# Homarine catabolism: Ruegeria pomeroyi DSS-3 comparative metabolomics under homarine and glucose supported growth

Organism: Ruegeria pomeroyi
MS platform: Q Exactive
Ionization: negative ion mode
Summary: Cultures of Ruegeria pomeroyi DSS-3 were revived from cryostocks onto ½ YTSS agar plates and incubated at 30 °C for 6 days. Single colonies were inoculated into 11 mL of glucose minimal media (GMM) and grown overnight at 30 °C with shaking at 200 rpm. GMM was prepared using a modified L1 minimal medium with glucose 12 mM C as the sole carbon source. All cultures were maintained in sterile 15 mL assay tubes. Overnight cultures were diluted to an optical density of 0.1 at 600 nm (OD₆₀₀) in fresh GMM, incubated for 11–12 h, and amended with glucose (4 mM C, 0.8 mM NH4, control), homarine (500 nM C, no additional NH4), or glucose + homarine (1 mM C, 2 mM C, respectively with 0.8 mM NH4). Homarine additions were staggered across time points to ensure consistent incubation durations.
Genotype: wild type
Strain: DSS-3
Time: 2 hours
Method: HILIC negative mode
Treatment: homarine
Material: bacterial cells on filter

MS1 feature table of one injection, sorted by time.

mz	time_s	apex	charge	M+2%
152.082	1429	8.8e4	-	-
215.068	1429	8.2e4	-	-
109.023	1429	8.2e4	-	-
204.077	1429	7.9e4	-	-
155.035	1429	7.5e4	-	-
255.100	1429	7.5e4	-	-
151.033	1429	6.2e4	-	-
230.104	1430	8.3e4	-	-
243.100	1430	7.8e4	-	-
260.079	1430	7.7e4	-	-
133.059	1431	1.6e5	-	-
214.080	1431	1.4e5	-	-
145.040	1431	9.6e4	-	-
142.014	1431	7.8e4	-	-
118.013	1431	7.8e4	-	-
183.067	1431	7.2e4	-	-
191.093	1432	1.2e5	-	-
80.013	1432	8.2e4	-	-
61.001	1433	3.5e5	-	-
144.056	1433	2.5e5	-	-
184.062	1433	1.4e5	-	-
169.051	1433	9.5e4	-	-
101.982	1433	8.7e4	-	-
149.054	1434	2.3e5	-	-
216.089	1434	2.0e5	-	-
162.078	1434	1.3e5	-	-
61.017	1434	1.3e5	-	-
226.073	1434	1.1e5	-	-
226.819	1434	1.0e5	-	-
146.046	1434	8.5e4	-	-
241.084	1434	6.6e4	-	-
75.019	1434	6.1e4	-	-
147.067	1435	3.7e5	-	-
106.016	1435	1.2e5	-	-
165.049	1435	1.1e5	-	-
64.018	1435	8.7e4	-	-
231.088	1435	8.5e4	-	-
211.083	1435	8.0e4	-	-
208.084	1435	7.7e4	-	-
174.067	1436	2.3e5	-	-
232.084	1436	2.1e5	-	-
136.039	1436	8.4e4	-	-
195.088	1437	1.2e5	-	-
143.070	1437	8.2e4	-	-
103.029	1437	8.1e4	-	-
107.037	1438	1.1e5	-	-
185.083	1438	7.7e4	-	-
206.076	1438	6.6e4	-	-
167.065	1439	1.1e5	-	-
179.065	1439	8.4e4	-	-
192.088	1439	7.9e4	-	-
107.011	1439	7.7e4	-	-
172.970	1439	6.9e4	-	-
123.863	1439	5.8e4	-	-
126.019	1440	3.3e5	-	-
89.013	1440	2.8e5	-	-
163.051	1440	1.7e5	-	-
186.051	1440	1.1e5	-	-
84.989	1440	7.8e4	-	-
235.084	1440	1.3e5	-	-
156.056	1440	1.0e5	-	-
234.063	1440	8.1e4	-	-
115.003	1440	7.7e4	-	-
255.100	1440	7.2e4	-	-
190.073	1441	2.1e5	-	-
219.088	1441	1.7e5	-	-
121.028	1441	1.1e5	-	-
95.060	1441	9.8e4	-	-
151.038	1441	9.0e4	-	-
258.100	1441	7.5e4	-	-
172.062	1442	1.8e5	-	-
142.040	1442	1.7e5	-	-
220.084	1442	1.6e5	-	-
117.045	1442	1.3e5	-	-
246.100	1442	1.2e5	-	-
147.019	1442	1.2e5	-	-
174.078	1442	1.0e5	-	-
217.084	1442	8.3e4	-	-
278.090	1442	7.3e4	-	-
147.067	1443	3.7e5	-	-
108.056	1443	2.4e5	-	-
207.088	1443	2.2e5	-	-
61.036	1443	1.3e5	-	-
80.013	1443	1.1e5	-	-
122.071	1443	9.3e4	-	-
190.081	1443	6.8e4	-	-
165.041	1444	3.3e5	-	-
207.052	1444	2.6e5	-	-
165.077	1444	1.8e5	-	-
200.057	1444	1.8e5	-	-
106.016	1444	1.5e5	-	-
145.040	1444	9.3e4	-	-
192.052	1444	7.5e4	-	-
155.009	1444	7.5e4	-	-
121.059	1444	6.5e4	-	-
231.089	1445	9.3e4	-	-
173.056	1445	8.7e4	-	-
250.095	1445	8.4e4	-	-
61.026	1445	6.0e4	-	-
92.032	1446	2.1e5	-	-
